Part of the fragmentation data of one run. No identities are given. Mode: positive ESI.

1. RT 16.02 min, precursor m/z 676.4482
676.449 100
673.089 15
673.432 11
674.091 9
527.373 8
233.160 8
517.364 8
654.417 8
630.925 8
672.758 7
630.810 7
141.158 7
516.402 7
672.634 7
674.755 7
331.210 6
654.102 6
674.427 6
672.427 6
279.190 6
158.086 6

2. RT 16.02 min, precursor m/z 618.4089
618.408 100
539.976 34
475.977 21
615.044 16
615.721 13
133.075 13
616.449 13
161.110 12
112.118 11
415.958 11
523.650 11
616.053 11
186.961 11
389.231 11
256.153 11
404.268 11
291.226 10
247.035 10
615.005 10
315.297 10
393.975 10
581.886 10

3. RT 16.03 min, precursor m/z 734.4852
734.485 100
226.937 16
699.473 16
390.233 13
731.465 12
177.106 12
693.421 12
688.462 10
698.562 10
711.801 10
731.923 9
517.321 9
359.183 9
730.807 9
255.152 8
414.260 8
698.857 8
697.943 8
188.093 8
688.763 8
265.174 8
287.189 8

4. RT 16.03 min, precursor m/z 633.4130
633.418 100
631.060 21
630.058 18
631.472 18
631.383 15
562.353 13
629.730 13
151.075 12
561.872 12
339.934 12
610.381 12
158.089 12
253.051 12
330.241 12
580.364 11
199.198 11
541.341 11
219.152 11
302.193 10
489.791 10
631.622 10

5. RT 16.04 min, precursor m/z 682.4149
682.416 100
679.376 6
272.173 6
647.885 6
345.188 6
329.157 5
380.214 5
613.775 5
578.320 4
505.245 4
346.217 4
396.263 4
199.183 4
657.737 4
679.036 4
230.736 4
250.130 4
117.077 4
293.143 4
659.022 4
286.179 4
653.028 4

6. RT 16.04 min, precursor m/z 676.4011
676.404 100
674.045 11
673.383 11
673.713 10
657.383 6
653.705 6
674.377 6
610.355 6
343.169 5
667.895 5
221.140 5
117.080 5
672.305 5
133.076 5
618.319 5
672.711 5
603.404 4
272.167 4
658.369 4
609.330 4
674.628 4
273.132 4

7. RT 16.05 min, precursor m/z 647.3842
647.388 100
644.687 16
644.033 12
645.021 12
644.351 11
644.408 10
643.699 10
645.412 10
645.376 9
391.187 8
450.753 8
233.154 7
547.272 7
250.174 7
576.324 7
636.837 7
645.859 7
124.066 6
644.933 6
480.289 6

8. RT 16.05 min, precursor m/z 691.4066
691.411 100
667.724 10
689.050 10
687.709 9
688.376 9
624.701 8
645.004 8
688.384 8
199.187 8
233.151 7
337.692 6
668.383 6
235.148 6
663.022 6
624.374 6
245.789 6
249.172 6
553.323 5
408.150 5
599.680 5
324.701 5
689.375 5

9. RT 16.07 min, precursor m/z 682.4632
682.462 100
679.098 20
679.440 11
658.758 11
141.158 9
658.427 8
215.117 8
678.781 8
646.946 8
646.429 8
659.406 7
375.184 6
648.933 6
680.437 6
635.049 6
322.239 6
349.211 6
179.112 6
287.690 6
308.718 6
316.212 6
648.424 6

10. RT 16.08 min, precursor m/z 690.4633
690.463 100
687.777 32
687.437 22
688.441 18
648.069 13
688.107 13
331.194 12
688.551 12
668.747 11
668.088 10
387.225 10
272.185 10
654.440 10
687.113 10
389.314 9
603.467 9
688.757 9
624.427 9
643.733 9
318.819 8
388.234 8
632.391 8

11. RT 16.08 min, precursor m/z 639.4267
639.428 100
477.396 7
614.723 6
637.389 6
621.393 6
132.105 6
179.101 6
389.244 6
582.362 6
614.420 6
359.195 5
574.397 5
619.051 5
199.087 5

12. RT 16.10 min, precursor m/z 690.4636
690.463 100
687.776 38
687.439 36
688.104 30
688.436 26
686.762 18
687.114 18
688.758 17
669.089 16
117.084 16
177.106 15
279.193 14
624.929 12
142.163 12
667.425 11
141.158 11
624.427 10
233.172 10
407.260 10
262.833 10
338.745 9
643.430 9

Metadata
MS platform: maXis
Study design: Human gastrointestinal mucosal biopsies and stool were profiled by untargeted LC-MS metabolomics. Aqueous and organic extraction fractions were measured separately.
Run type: blank
Method: aqueous extract, maXis
Dataset: Human dataset
Tags: Human, Gastrointestinal tract
